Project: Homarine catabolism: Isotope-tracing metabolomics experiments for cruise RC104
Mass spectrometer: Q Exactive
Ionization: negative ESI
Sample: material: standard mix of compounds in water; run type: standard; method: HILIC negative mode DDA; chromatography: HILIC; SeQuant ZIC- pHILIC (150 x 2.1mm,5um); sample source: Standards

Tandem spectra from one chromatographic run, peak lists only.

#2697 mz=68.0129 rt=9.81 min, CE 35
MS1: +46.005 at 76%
# > 20 %
50.002, 68.013
# ≤ 5 %
65.997

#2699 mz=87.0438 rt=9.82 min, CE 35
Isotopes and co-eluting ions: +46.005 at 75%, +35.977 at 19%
# > 20 %
87.044
# ≤ 5 %
60.065, 71.003, 80.888

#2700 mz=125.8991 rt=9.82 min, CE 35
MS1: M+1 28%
# > 20 %
125.899
# ≤ 5 %
51.668, 51.708, 58.746, 61.621, 65.164, 73.926, 78.144, 86.273, 88.078, 93.135, 114.726, 119.527, 122.481

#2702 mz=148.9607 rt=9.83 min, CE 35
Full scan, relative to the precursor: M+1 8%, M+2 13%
# > 20 %
74.993, 148.961
# ≤ 5 %
90.932, 106.040, 145.120

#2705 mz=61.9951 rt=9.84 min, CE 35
# > 20 %
61.987
# 5–20 %
61.995

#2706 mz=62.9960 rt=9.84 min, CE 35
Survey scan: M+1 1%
# > 20 %
62.996
# ≤ 5 %
60.992

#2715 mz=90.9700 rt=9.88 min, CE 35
# > 20 %
90.970
# 5–20 %
50.002, 74.990
# ≤ 5 %
59.966, 64.006, 64.018, 65.013, 73.909, 88.978

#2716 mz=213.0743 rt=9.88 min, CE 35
# > 20 %
64.969, 213.078
# 5–20 %
63.961, 147.100, 149.115
# ≤ 5 %
65.968, 66.965, 92.049, 93.053, 136.043, 137.046, 141.001, 142.004, 146.097, 148.112, 156.011, 157.015

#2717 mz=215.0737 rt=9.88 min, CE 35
# > 20 %
66.965, 215.074
# 5–20 %
65.957, 132.983, 147.100, 148.961, 149.116
# ≤ 5 %
74.993, 92.049, 93.053, 122.893, 138.039, 139.042, 142.996, 144.000, 144.008, 158.008, 159.011, 174.941, 186.897, 188.953, 192.951

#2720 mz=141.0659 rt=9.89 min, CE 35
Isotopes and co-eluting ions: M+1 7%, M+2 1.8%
# > 20 %
74.993, 141.066
# ≤ 5 %
63.961, 75.993, 86.023

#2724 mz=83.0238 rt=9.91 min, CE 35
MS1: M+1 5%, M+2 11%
# > 20 %
83.024
# ≤ 5 %
56.000, 65.013, 68.000

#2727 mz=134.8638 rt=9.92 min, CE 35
# > 20 %
134.864
# ≤ 5 %
74.993, 75.008, 92.024

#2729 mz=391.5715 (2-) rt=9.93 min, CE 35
# > 20 %
78.958, 212.082, 255.089, 346.056, 528.054
# 5–20 %
96.968, 134.046, 158.925, 176.935, 256.092
# ≤ 5 %
222.767, 408.011, 529.055

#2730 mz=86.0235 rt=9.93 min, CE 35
# > 20 %
86.023
# 5–20 %
60.184, 60.563, 61.936, 65.133, 75.364, 75.395

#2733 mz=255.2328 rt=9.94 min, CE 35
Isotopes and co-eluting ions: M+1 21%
# > 20 %
255.233
# ≤ 5 %
74.992, 134.981, 172.976, 181.046, 212.082

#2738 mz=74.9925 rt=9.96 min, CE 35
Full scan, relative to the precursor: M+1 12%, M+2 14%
# > 20 %
74.993
# ≤ 5 %
59.966

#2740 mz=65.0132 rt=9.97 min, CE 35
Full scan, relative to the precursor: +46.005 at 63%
# > 20 %
65.013
# ≤ 5 %
64.005, 64.969

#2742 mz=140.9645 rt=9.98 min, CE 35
# > 20 %
74.993
# 5–20 %
63.961, 86.023

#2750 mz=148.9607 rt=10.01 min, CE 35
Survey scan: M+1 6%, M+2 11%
# > 20 %
74.993, 148.961
# 5–20 %
106.040
# ≤ 5 %
65.013, 90.932

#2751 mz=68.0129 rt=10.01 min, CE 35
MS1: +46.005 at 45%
# > 20 %
50.002, 68.013
# ≤ 5 %
65.997

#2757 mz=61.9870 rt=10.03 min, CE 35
# > 20 %
61.987
# 5–20 %
61.995

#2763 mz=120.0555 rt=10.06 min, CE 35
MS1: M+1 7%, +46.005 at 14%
# > 20 %
120.056
# 5–20 %
61.987
# ≤ 5 %
65.013, 73.913, 76.916, 79.029, 94.992

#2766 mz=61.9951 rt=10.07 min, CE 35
# > 20 %
61.987
# 5–20 %
61.995

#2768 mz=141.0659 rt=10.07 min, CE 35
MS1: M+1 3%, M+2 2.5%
# > 20 %
74.993, 141.066
# ≤ 5 %
63.961, 75.993, 86.023

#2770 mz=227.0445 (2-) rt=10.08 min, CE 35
# > 20 %
78.958, 255.089
# 5–20 %
96.968, 132.983, 212.082, 241.073, 256.092

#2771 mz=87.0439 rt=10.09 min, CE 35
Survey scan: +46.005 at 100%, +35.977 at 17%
# > 20 %
87.044
# ≤ 5 %
50.034, 64.901, 79.896

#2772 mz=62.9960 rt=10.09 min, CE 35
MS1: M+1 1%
# > 20 %
62.996
# ≤ 5 %
60.992

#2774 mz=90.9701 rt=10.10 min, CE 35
# > 20 %
90.970
# 5–20 %
50.002, 74.990
# ≤ 5 %
59.966, 64.018, 65.013, 80.048

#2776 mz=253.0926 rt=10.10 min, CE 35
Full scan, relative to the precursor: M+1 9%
# > 20 %
59.013, 71.013, 73.028, 85.028, 89.023, 101.023, 113.023, 161.045, 253.093
# 5–20 %
83.013, 87.007, 91.039, 95.013, 99.007, 119.034, 132.983, 143.034, 159.029, 220.963
# ≤ 5 %
72.992, 74.993, 234.871

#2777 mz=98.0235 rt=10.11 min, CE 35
# > 20 %
98.024
# ≤ 5 %
59.075, 70.029

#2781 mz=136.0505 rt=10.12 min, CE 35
# > 20 %
67.029, 95.024, 96.032, 106.040, 109.039, 118.040, 136.051
# 5–20 %
61.016, 63.961, 65.013, 66.008, 70.945, 74.064, 77.964, 79.911, 128.036

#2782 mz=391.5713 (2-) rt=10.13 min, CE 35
# > 20 %
78.958, 96.968, 212.082, 255.089, 346.056, 528.054
# 5–20 %
134.046, 158.925, 256.093
# ≤ 5 %
176.935, 219.105, 272.957, 408.011

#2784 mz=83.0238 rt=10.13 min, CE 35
# > 20 %
83.024
# ≤ 5 %
56.000, 65.013

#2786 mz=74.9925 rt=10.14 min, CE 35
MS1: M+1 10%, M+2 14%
# > 20 %
74.993
# ≤ 5 %
59.966

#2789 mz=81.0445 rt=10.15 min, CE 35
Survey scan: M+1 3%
# > 20 %
81.045
# 5–20 %
64.018, 65.013
# ≤ 5 %
74.973

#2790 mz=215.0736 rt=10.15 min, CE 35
# > 20 %
66.965, 215.074
# 5–20 %
65.957, 144.008, 147.100, 148.961, 149.116
# ≤ 5 %
74.993, 92.049, 93.053, 132.983, 138.039, 139.042, 142.996, 144.000, 158.007, 159.011, 172.004, 174.941, 188.954, 192.951, 192.971

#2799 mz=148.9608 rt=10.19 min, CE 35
# > 20 %
74.993, 148.961
# 5–20 %
106.040
# ≤ 5 %
90.932

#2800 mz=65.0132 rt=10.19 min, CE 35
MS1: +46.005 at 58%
# > 20 %
65.013
# ≤ 5 %
64.006, 64.969

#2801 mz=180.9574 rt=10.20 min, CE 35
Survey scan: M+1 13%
# > 20 %
74.993, 140.965
# 5–20 %
80.916, 158.975
# ≤ 5 %
180.957

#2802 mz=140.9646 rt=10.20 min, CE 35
# > 20 %
74.993
# 5–20 %
63.961

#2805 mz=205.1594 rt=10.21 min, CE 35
# > 20 %
205.159
# ≤ 5 %
61.987, 107.035, 123.901, 125.899, 166.053, 189.128

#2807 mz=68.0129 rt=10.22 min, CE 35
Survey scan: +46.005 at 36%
# > 20 %
50.002, 68.013
# ≤ 5 %
65.997

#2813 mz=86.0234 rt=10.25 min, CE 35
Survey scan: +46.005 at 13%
# > 20 %
86.024
# 5–20 %
58.293, 60.808, 70.605, 73.597, 74.485, 77.021, 80.616

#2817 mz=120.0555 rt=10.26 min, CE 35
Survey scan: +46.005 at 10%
# > 20 %
120.056
# 5–20 %
79.956
# ≤ 5 %
60.002, 61.987, 65.013, 79.029, 94.992

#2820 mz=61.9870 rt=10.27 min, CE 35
# > 20 %
61.987
# 5–20 %
61.995

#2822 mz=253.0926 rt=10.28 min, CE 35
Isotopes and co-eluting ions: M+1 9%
# > 20 %
59.013, 71.013, 73.028, 85.028, 89.023, 101.023, 113.023, 161.045, 253.093
# 5–20 %
83.013, 91.039, 95.013, 99.008, 119.034, 143.034, 159.029, 217.885, 220.962
# ≤ 5 %
55.018, 87.007, 179.056

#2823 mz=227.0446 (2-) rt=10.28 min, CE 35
# > 20 %
78.958, 255.089
# 5–20 %
96.968, 132.983, 212.083, 216.031, 241.073
# ≤ 5 %
57.033, 256.092

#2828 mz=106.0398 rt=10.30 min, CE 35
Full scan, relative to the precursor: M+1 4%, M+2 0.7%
# > 20 %
106.040
# 5–20 %
64.018, 65.013
# ≤ 5 %
59.995, 79.029, 103.919

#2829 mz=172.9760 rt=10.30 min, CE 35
# > 20 %
74.993, 132.983, 154.946, 172.976
# 5–20 %
65.013, 90.970, 91.029, 132.056, 146.035, 154.958
# ≤ 5 %
67.029, 106.040, 111.080, 119.024

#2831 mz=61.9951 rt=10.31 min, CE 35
# > 20 %
61.987
# 5–20 %
61.995

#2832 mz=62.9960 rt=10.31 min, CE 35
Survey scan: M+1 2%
# > 20 %
62.996
# ≤ 5 %
60.992

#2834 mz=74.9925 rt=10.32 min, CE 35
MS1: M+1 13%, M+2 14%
# > 20 %
74.993
# ≤ 5 %
59.966

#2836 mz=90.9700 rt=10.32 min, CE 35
# > 20 %
90.970
# 5–20 %
50.002, 74.990
# ≤ 5 %
59.926, 59.966, 64.018, 65.013, 68.064

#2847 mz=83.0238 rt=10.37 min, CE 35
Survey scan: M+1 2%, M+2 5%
# > 20 %
83.024
# ≤ 5 %
56.000, 65.013, 68.000

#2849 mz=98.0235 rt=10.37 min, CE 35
# > 20 %
98.023
# ≤ 5 %
70.029, 91.024

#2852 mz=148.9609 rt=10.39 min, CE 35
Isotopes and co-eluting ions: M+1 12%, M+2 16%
# > 20 %
74.993, 148.961
# ≤ 5 %
75.993, 90.932, 106.040

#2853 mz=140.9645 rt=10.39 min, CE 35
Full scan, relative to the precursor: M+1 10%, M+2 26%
# > 20 %
74.993
# 5–20 %
63.961

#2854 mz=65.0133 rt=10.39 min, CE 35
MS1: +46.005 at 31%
# > 20 %
65.013
# ≤ 5 %
64.005, 64.969

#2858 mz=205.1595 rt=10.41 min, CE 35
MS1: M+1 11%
# > 20 %
205.159
# ≤ 5 %
61.987, 123.901, 125.899, 148.961, 164.933, 166.054, 189.127

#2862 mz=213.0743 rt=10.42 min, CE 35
# > 20 %
64.969, 213.078
# 5–20 %
63.961, 147.100, 149.116
# ≤ 5 %
65.968, 66.965, 92.049, 93.053, 136.043, 137.046, 141.001, 142.004, 146.097, 148.112, 156.012, 157.016

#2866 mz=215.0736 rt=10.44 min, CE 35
# > 20 %
215.074
# 5–20 %
65.957, 66.965, 147.100, 148.961, 149.116, 174.940
# ≤ 5 %
65.965, 74.993, 92.049, 93.053, 132.983, 138.038, 139.042, 142.996, 144.000, 144.008, 158.007, 159.011, 186.995, 188.953, 192.952

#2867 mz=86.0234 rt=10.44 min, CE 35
# > 20 %
86.024
# 5–20 %
54.127, 56.684, 60.860, 65.043, 70.657, 73.833, 80.588

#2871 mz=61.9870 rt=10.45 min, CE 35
# > 20 %
61.987
# 5–20 %
61.995
